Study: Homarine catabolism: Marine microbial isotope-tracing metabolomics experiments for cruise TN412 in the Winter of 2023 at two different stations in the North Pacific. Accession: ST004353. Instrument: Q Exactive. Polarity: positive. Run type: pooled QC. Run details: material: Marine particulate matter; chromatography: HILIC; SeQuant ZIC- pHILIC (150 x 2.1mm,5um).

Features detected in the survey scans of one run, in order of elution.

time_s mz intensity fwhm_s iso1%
769 91.055 1.3e5 205 -
769 95.050 8.8e4 4 -
769 116.071 5.6e4 18 -
769 98.061 5.6e4 10 -
769 297.049 3.6e4 72 -
770 144.066 1.5e5 9 -
770 363.021 9.6e4 10 24
770 94.546 7.7e4 15 -
770 97.040 3.6e4 13 -
771 217.068 1.5e5 13 -
773 88.040 7.6e4 9 -
773 197.041 5.6e4 9 -
773 178.009 5.2e4 10 -
773 87.056 3.8e4 39 -
774 95.050 1.1e5 13 -
774 60.058 6.0e4 14 -
775 217.989 6.1e4 8 -
775 116.035 3.8e4 9 -
775 314.002 3.1e4 24 -
776 88.076 2.7e5 24 -
776 219.023 8.1e4 9 -
776 277.014 3.4e4 10 -
777 98.097 6.8e4 159 -
777 264.090 4.1e4 11 -
779 102.034 7.3e4 62 -
780 142.052 2.1e5 219 -
780 166.071 3.4e4 40 -
781 360.150 8.1e4 31 -
781 188.942 4.1e4 75 -
783 201.035 1.2e5 18 -
783 112.087 4.4e4 20 -
783 246.932 3.6e4 72 -
783 108.056 3.0e4 27 -
783 77.039 4.6e4 45 -
784 128.954 2.8e5 34 -
784 112.051 5.9e4 7 -
785 60.058 5.5e4 5 -
785 83.018 3.0e4 19 -
786 94.546 1.0e5 16 -
787 118.035 7.1e4 74 -
788 125.045 8.4e4 220 -
788 275.135 4.7e4 10 -
788 112.062 4.3e4 6 -
789 434.187 2.3e5 12 16
789 439.143 1.2e5 11 18
789 94.547 6.6e4 15 -
789 247.129 5.6e4 9 -
789 91.030 4.4e4 15 -
789 182.058 3.6e4 10 -
789 255.107 3.2e4 10 -
790 173.021 8.8e4 13 -
790 182.024 5.1e4 132 -
790 112.051 4.2e4 10 -
790 261.947 4.0e4 23 -
790 195.003 3.4e4 8 -
791 98.985 1.3e5 17 -
791 93.022 6.5e4 170 -
792 95.050 9.4e4 10 -
792 417.161 4.6e4 10 -
792 151.035 3.2e4 121 -
793 324.077 3.6e4 10 -
793 141.005 3.3e4 16 -
794 164.136 3.1e4 31 -
795 160.013 3.5e4 25 -
798 95.050 1.2e5 6 -
798 60.058 4.7e4 9 -
798 77.039 4.1e4 17 -
799 325.044 5.8e4 14 -
799 223.056 3.0e4 7 -
800 222.953 6.1e4 127 -
800 137.984 5.6e4 9 -
800 222.023 4.1e4 8 -
801 95.050 1.0e5 6 -
801 277.140 5.2e4 10 -
801 150.027 3.0e4 29 -
802 122.970 4.0e4 115 -
802 168.029 3.9e4 12 -
802 218.956 3.6e4 44 -
803 280.151 3.7e4 8 -
804 204.942 4.7e4 51 -
807 401.061 4.5e4 8 -
807 353.936 3.5e4 75 -
807 141.005 3.4e4 14 -
808 296.030 3.1e4 9 -
809 60.058 5.7e4 9 -
809 262.151 2.9e4 15 -
810 94.546 8.6e4 20 -
810 83.018 3.1e4 22 -
811 178.963 8.2e4 121 -
811 303.178 6.0e4 12 -
811 112.051 3.1e4 6 -
812 88.076 2.7e5 21 -
812 244.935 1.1e5 123 -
812 124.038 7.0e4 219 -
813 95.050 1.2e5 9 -
814 60.058 5.1e4 13 -
815 61.040 3.0e5 60 -
817 245.936 4.2e4 86 -
818 259.148 4.5e4 38 -
818 267.977 3.6e4 39 -
